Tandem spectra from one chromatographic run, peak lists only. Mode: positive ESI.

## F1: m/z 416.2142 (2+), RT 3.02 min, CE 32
tall: 129.102 416.214
medium: 84.081 240.134
short: 84.045 106.050 145.061 163.070 187.108 216.135 222.124 355.161 378.198 407.216

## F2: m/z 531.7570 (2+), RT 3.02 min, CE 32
tall: 129.102 531.757
medium: 84.081 110.072 204.134
short: 80.734 84.044 86.097 101.071 175.071 185.054 240.133 474.241 523.233

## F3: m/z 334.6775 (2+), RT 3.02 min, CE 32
tall: 84.045 110.072
medium: 70.029 70.065 72.081 84.081 86.096 88.039 102.055 200.142 278.137 334.679 490.236
short: 141.103

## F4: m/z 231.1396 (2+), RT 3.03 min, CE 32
tall: 187.108 246.156
medium: 70.065 72.081 88.040 90.055 127.087 152.071 169.102 345.225
short: 112.088 183.913 213.113 231.137

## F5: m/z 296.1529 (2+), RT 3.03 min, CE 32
tall: 106.050 129.103 299.061
medium: 60.045 84.044 84.081 86.097 102.055 226.118 281.048 283.032 355.164 468.247
short: 337.152

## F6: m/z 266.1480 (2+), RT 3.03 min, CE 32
tall: 70.066 84.045 86.097 110.071 284.034
medium: 72.081 79.612 84.082 129.101 130.052 248.118 249.099 277.142 332.654

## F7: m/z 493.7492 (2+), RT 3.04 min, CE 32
tall: 110.071 493.749
medium: 84.081 129.103 195.085
short: 84.044 102.055 130.050 147.076 290.161 377.194 432.224 484.747 485.243

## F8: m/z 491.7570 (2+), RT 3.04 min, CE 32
tall: 84.081 129.102
medium: 84.044 102.055 130.050 140.071 147.077
short: 101.071 185.093 240.136 485.907 486.237 491.758 664.328

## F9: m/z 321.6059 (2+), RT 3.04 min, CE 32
tall: 299.095 321.606
medium: 84.044 102.055 141.066 159.076 206.063 228.574 234.574 257.577 313.093 456.142
short: 299.598 377.112

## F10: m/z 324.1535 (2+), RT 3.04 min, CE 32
tall: 187.108
medium: 70.065 72.081 84.044 88.039 102.055 127.087 142.086 433.204
short: 112.087 130.050 148.061 215.103 434.207

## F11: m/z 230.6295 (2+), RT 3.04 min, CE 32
tall: 187.108 246.156
medium: 70.065 72.081 88.039 127.087 152.071 345.223
short: 90.055 112.087 169.101 175.119 213.112 239.151

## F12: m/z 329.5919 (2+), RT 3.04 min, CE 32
tall: 84.045 86.096 102.055
medium: 72.081 87.055 110.071 130.050 141.066 159.077 187.073 242.559 278.079 307.084 329.596

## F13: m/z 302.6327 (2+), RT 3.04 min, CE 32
tall: 72.081 84.045 130.050 147.076
medium: 86.096 101.071 102.056 141.066 159.077 187.071
short: 84.081 129.103 145.060 213.125

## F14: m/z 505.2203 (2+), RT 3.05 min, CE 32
tall: 84.044 84.081 102.055 110.072 129.102 141.066 159.077 187.072
medium: 72.081 130.050 147.076 489.883 496.216 498.889

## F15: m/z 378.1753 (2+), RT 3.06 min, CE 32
tall: 110.072
medium: 70.065 84.045 84.081 88.039 129.102 209.140 367.143 372.818 378.178
short: 72.081 87.055 237.133 373.149

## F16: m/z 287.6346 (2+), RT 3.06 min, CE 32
tall: 136.076 152.592 257.126
medium: 110.071 110.097 165.055 182.081 195.115 257.628 332.172
short: 166.589 167.119 265.640 304.178

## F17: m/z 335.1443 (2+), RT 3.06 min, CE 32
tall: 335.143 647.299
medium: 70.065 72.081 187.108 532.273 648.302
short: 112.087 115.087 215.103 239.152 241.131 416.178 533.269

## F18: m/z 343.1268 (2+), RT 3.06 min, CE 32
tall: 205.079 214.084 334.121 343.127
medium: 165.576 185.103 223.090 255.603 269.600 278.606 325.117 325.613 334.619 409.154

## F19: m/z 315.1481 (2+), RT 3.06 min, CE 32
tall: 187.108 415.194
medium: 70.065 72.081 84.045 88.040 102.055 112.087 127.087 130.050 157.109 397.184
short: 141.103 142.086

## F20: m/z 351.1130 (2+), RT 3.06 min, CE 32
tall: 84.044 102.055 263.589 277.587 299.107
medium: 112.087 130.050 185.104 286.593 290.103 299.610 351.110 425.123
short: 342.106

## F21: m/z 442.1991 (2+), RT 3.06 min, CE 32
tall: 86.097
medium: 110.071 133.061 156.077 244.092 442.200 527.223
short: 84.044 101.071 129.066 267.109 385.659 638.253 770.326

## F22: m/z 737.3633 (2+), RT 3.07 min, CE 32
tall: 737.366
medium: 129.103
short: 102.055 239.152 240.135 275.171 652.302 664.334 670.309 728.360 728.867 729.376 804.417 875.453

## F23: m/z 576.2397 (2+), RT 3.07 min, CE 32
tall: 110.071 576.245
medium: 209.140 237.135
short: 138.066 164.119 253.092 452.682 516.711 517.214 532.278 567.734 652.268 915.349

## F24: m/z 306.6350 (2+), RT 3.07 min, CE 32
tall: 72.081 84.044 102.055 130.050 152.070 259.092
medium: 70.065 112.087 148.060 241.082 294.144 306.636 336.167 397.183

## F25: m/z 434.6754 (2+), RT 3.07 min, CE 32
tall: 70.065 84.044 242.132 305.164 417.181
medium: 71.069 110.071 112.087 157.109 217.064 241.130 287.147 288.138 304.162

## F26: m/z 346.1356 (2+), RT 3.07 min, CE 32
tall: 336.133 346.133 669.280
medium: 70.029 84.044 88.040 236.138 272.586 278.158 328.100 336.630 337.110 351.169 393.188

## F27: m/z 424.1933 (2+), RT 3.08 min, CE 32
tall: 129.102 141.066 159.077 187.072
medium: 72.081 84.045 84.081 101.071 102.055 124.040 240.136 262.140 373.173 661.318

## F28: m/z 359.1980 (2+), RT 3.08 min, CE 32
tall: 359.199
medium: 293.650 302.657 350.194
short: 70.065 84.044 84.081 86.096 102.055 110.072 112.086 287.179 303.156 350.694

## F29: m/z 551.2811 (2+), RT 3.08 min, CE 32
tall: 110.071 542.277 551.282
medium: 235.119 288.145 482.753 542.778 867.442
short: 209.103 398.707 483.255 659.345 796.407 964.497

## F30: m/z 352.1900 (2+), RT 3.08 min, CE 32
tall: 343.185 352.191
medium: 70.065 84.044 86.097 102.055 264.589 286.647 295.649 325.173 343.688
short: 148.060 264.088 278.085

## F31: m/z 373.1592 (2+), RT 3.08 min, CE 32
tall: 70.065 116.071
medium: 70.029 84.045 84.081 102.055 110.071 129.103 182.047 199.071 217.082 245.076 255.108 501.240

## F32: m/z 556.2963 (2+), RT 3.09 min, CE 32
tall: 556.297
medium: 84.081 110.072 129.102
short: 86.096 226.121 244.130 246.144 249.100 266.125 491.247 547.286 547.792 548.282

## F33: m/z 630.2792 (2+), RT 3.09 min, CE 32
tall: 630.279
medium: 129.102 445.240 532.274
short: 101.071 157.098 185.093 186.124 261.157 370.212 428.178 621.765 704.326 728.286

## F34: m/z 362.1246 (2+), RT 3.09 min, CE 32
tall: 84.044 110.072 328.101 337.107
medium: 70.029 70.065 84.080 88.039 129.101 272.586 310.097 314.102 316.135 337.606

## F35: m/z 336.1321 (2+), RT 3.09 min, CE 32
tall: 336.129 648.312
medium: 70.065 72.081 84.045 112.087 187.108 239.152 295.121 304.122 318.124 327.126 533.271 649.297

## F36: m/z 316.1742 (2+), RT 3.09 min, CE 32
tall: 84.044 129.102 130.050 187.108 307.168
medium: 72.081 84.081 86.097 102.055 147.077 188.112 307.667 416.194 468.250

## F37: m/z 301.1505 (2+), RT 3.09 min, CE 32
tall: 84.045 102.055 283.050
medium: 70.065 72.081 84.080 110.071 187.108 267.017 285.030 303.055 371.208 387.201
short: 85.029

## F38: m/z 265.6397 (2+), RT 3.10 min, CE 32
tall: 110.072 136.076 152.592 257.126
medium: 110.098 165.054 166.592 178.052 182.081 195.116 196.063 304.184 332.171
short: 84.082

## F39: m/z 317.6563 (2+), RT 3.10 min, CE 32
tall: 82.029 84.045 86.096 128.034 129.103 294.658
medium: 84.081 102.055 130.050 147.077 230.150 232.128 234.109 463.247

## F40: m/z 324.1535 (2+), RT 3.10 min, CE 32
tall: 187.108 433.207
medium: 72.081 127.087
short: 55.248 70.066 84.045 88.039 88.626 102.056 112.088 142.088 302.806

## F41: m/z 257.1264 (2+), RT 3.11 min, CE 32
tall: 125.071
short: 108.045 110.072 114.037 116.070 136.075 144.998 152.593 162.898 195.114 199.044 240.088 242.928 332.170

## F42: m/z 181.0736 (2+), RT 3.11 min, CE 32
tall: 84.960 135.068
medium: 105.935 149.961 181.071
short: 106.992 109.028 121.007 123.946 135.570 139.018 149.025 163.039 167.972

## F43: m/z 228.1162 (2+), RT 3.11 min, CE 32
tall: 156.077 183.912
medium: 88.039 99.056 110.071 124.040 201.923 213.923 230.001 269.162
short: 86.096 159.076 203.937 251.149

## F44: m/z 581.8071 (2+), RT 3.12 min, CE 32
tall: 581.808
medium: 84.081 129.102
short: 84.045 101.071 110.071 130.086 132.375 147.112 172.611 240.140 258.148 443.690 573.284

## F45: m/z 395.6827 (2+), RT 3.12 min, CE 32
tall: 72.081 84.044 129.102
medium: 84.081 101.071 102.055 110.071 181.061 187.107 240.134 262.141 337.152 355.165 373.174

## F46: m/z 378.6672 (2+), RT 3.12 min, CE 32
tall: 74.060 156.077 203.103
medium: 84.044 110.071 129.102 140.071 231.097 269.161 526.298
short: 84.081 102.055 168.066 185.092

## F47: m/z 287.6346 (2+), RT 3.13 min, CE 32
tall: 110.071 136.076 152.593 257.127
medium: 70.066 84.044 84.081 85.028 86.097 110.096 165.055 195.115 257.629 332.172

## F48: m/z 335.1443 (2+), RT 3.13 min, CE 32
tall: 110.071
medium: 278.135
short: 70.066 84.044 86.097 111.075 155.094 175.119 260.618 278.637 288.205 403.231 418.205 531.290

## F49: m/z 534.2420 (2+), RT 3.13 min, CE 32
tall: 534.242
medium: 84.044 84.081 101.071 110.071 129.102
short: 195.077 213.087 218.150 240.141 241.082 369.141 525.238 525.732

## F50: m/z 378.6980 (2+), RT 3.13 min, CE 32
tall: 156.077 203.103 378.698
medium: 74.060 84.044 110.071 129.102 140.071 231.097 269.161 319.169 526.299
short: 84.081 369.694

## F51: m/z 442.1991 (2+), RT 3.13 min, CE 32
tall: 86.096
medium: 110.072 156.077 244.093 442.200
short: 84.045 101.071 129.066 133.061 229.119 267.108 385.656 527.220 770.306

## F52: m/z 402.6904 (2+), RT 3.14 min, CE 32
tall: 72.081 84.045 102.055 129.102 130.050 258.145
medium: 84.081 130.085 147.113 259.092 320.651 355.163 402.690 546.289

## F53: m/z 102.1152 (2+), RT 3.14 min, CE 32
tall: 84.960
medium: 60.045 71.073 85.028
short: 56.050 58.065 60.081 71.952 72.081 74.060 85.089 87.068 112.112 134.097

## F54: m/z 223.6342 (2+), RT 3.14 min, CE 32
tall: 207.032 226.044
medium: 208.033 209.012 227.022
short: 56.257 56.263 129.102 191.002 210.013 228.023

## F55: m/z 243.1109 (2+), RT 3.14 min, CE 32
tall: 110.071 136.076
medium: 82.065 86.096 104.107 138.577 165.055 167.087 182.081 214.600 229.000 243.108
short: 152.574 219.122

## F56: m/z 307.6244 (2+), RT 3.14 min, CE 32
tall: 86.096 110.071
medium: 501.158
short: 69.070 84.044 84.081 87.056 129.103 156.075 253.094 271.103 272.111 368.121 404.632

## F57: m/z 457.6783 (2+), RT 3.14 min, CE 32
tall: 72.081
medium: 110.072 129.102 187.108 215.101 253.096 700.247
short: 84.044 84.081 169.098 360.067 399.160 629.211 815.276

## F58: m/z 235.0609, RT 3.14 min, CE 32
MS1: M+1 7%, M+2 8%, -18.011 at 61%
tall: 235.061
short: 54.078 72.937 84.044 84.081 104.964 128.021 146.053 179.107 189.045 197.255 207.054 217.048

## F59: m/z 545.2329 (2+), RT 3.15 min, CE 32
tall: 545.233
short: 84.044 84.081 101.071 110.071 129.102 241.082 455.222 492.181 500.709 501.208 509.712 536.226 536.723

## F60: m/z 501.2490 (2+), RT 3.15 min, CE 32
tall: 501.249
medium: 84.081 102.055 129.102
short: 84.045 130.087 140.070 147.113 185.093 204.134 240.136 315.167 403.230 531.330

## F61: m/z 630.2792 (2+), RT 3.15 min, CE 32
tall: 630.281
medium: 129.102
short: 101.071 110.071 157.097 185.093 186.124 204.135 261.157 428.174 445.237 532.273 704.318 728.289

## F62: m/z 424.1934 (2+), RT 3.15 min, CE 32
tall: 129.102 141.066 159.076 187.071
medium: 72.081 84.044 84.081 101.072 102.055 124.040 239.150 240.136 262.142 661.314

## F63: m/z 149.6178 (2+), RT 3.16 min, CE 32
tall: 89.073 94.065 103.088 105.935
medium: 55.934 82.065 84.960 106.992 111.008 111.023 112.113 121.027 123.946 131.015

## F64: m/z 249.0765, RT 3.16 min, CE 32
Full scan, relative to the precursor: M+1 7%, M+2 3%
tall: 249.076
short: 213.055 231.066

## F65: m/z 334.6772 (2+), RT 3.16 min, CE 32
tall: 110.071 334.677
medium: 278.135
short: 70.065 83.061 155.093 175.120 260.617 278.636 288.203 317.158 403.231 418.206 531.288

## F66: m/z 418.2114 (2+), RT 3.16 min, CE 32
tall: 60.045 163.071
medium: 72.081 84.081 418.207
short: 84.044 129.103 145.061 175.119 380.696 556.272 574.280 655.335 673.361

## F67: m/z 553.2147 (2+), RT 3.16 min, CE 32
tall: 553.215
medium: 508.691
short: 84.044 84.081 110.071 129.102 407.085 453.651 499.679 509.190 517.695 518.191 544.208 544.709

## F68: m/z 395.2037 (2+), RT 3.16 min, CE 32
tall: 110.071
medium: 84.045 84.081 129.103 136.076 147.077 173.129 295.147
short: 72.081 130.050 355.166 373.175 395.208 452.224

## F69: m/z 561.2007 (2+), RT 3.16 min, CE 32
tall: 561.204
medium: 84.044 84.081 101.072 110.071 129.102 218.149 516.672 523.692 552.197 552.726 689.158
short: 423.063 507.671

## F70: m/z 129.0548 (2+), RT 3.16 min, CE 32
tall: 84.044 112.112
medium: 84.081 115.015 129.052
short: 58.065 68.997 72.081 83.049 83.069 96.937 101.060 114.031 127.035

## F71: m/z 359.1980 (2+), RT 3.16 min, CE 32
tall: 359.198
medium: 302.657 350.193
short: 70.065 84.044 86.096 97.029 175.119 230.635 287.179 293.651 294.149 303.156 350.692

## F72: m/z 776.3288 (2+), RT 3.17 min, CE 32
tall: 776.332
medium: 110.071 129.103
short: 195.085 226.117 242.770 355.127 365.182 621.234 723.806

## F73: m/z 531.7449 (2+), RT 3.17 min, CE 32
tall: 531.745
short: 112.087 115.087 126.055 147.077 153.066 166.114 171.077 175.119 230.635 494.745 509.749 510.249 522.741

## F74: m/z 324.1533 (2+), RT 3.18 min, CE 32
tall: 187.108 433.204
medium: 72.081 84.045 88.039 102.055 127.086
short: 70.065 112.087 129.102 130.049 142.086 415.192 434.207

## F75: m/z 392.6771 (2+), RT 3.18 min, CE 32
tall: 60.045 129.102
medium: 84.045 84.081 136.076 182.081 203.066 220.096 392.676 454.231
short: 133.061 244.091 310.175 331.127

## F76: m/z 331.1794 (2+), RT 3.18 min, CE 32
tall: 86.096 143.118
medium: 129.102 491.246
short: 84.045 84.081 130.049 171.113 216.134 241.084 258.107 322.173 345.179 492.250

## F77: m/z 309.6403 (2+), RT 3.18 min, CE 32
tall: 84.045 86.096 130.050 213.124
medium: 70.065 85.029 88.039 101.071 102.055 133.061 147.077 244.093 246.608 359.118

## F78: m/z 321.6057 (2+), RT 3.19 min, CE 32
tall: 299.095 321.606
medium: 70.065 84.045 86.097 102.055 130.049 141.066 159.077 206.064 228.575 234.574 313.093
short: 257.578

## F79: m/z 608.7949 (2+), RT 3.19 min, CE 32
tall: 129.102 608.796
medium: 84.045 84.081 102.055 130.050 147.077 186.124 234.109
short: 140.070 195.076 213.087 217.082 240.136

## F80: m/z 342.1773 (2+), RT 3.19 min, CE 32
tall: 86.096 110.072 253.627 333.172 342.175
medium: 70.065 84.044 102.055 132.103 333.673 397.181
short: 112.087 254.127 267.627

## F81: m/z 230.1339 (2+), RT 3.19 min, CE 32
tall: 170.060 184.076 230.135
medium: 156.081 160.076 168.081 202.086 212.070
short: 130.066 132.081 158.097 183.067 186.091 188.071

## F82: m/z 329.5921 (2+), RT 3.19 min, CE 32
tall: 84.044 86.097 102.055
medium: 87.100 98.984 130.050 141.065 159.077 306.606 320.602 410.108
short: 307.079 321.083 544.135

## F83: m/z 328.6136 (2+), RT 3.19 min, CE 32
tall: 86.096
medium: 84.045 102.055 272.072 306.103 320.100 328.614 543.138
short: 110.071 130.050 239.035 249.561 306.603 397.067

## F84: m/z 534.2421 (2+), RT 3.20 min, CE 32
tall: 534.241
medium: 84.045 84.081 110.071 129.102
short: 101.071 218.150 241.083 369.140 397.169 521.557 525.238 525.727 570.311

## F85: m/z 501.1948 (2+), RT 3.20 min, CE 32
tall: 72.081 84.081 110.072 129.103
medium: 84.045 101.858 103.147 104.667 169.098 187.109 192.616 215.102 436.826 443.473

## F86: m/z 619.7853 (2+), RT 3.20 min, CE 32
tall: 619.786
short: 102.055 129.102 130.050 140.071 147.077 234.109 240.136 256.089 441.206 610.785 611.273 640.307 768.392

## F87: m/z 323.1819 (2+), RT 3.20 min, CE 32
tall: 72.081 129.102
medium: 546.290
short: 55.055 84.081 130.050 130.106 147.076 275.171 323.181 431.257 547.284

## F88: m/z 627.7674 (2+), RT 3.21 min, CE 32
tall: 627.768
short: 129.102 276.133 384.168 392.684 489.204 511.220 563.738 597.243 605.756 606.254 618.765 619.256 619.754

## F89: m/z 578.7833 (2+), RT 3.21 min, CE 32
tall: 578.784
medium: 110.072 203.103 231.098 556.281
short: 84.045 101.070 129.101 130.050 140.071 147.077 195.088 234.108 419.225

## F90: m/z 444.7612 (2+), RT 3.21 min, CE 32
tall: 84.081 129.102 444.762
medium: 186.124
short: 86.097 101.108 130.050 147.077 197.165 234.109 419.225 436.249 548.268 647.339

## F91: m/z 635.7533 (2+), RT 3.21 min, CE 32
tall: 584.243 626.749 635.754
medium: 129.102 562.226 562.721 575.236 584.738 604.738 613.745 614.235 627.248
short: 147.076 626.246

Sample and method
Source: Homo sapiens
Instrument: Thermo Q Exactive HF-X Orbitrap
Clinical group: low semen quality
Birth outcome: Live birth
Material: seminal plasma
Run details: chromatography: Reversed phase; Acquity UPLC HSS T3 C18 (100 x 2.1mm, 1.8um); seminal quality: LSQ
Project: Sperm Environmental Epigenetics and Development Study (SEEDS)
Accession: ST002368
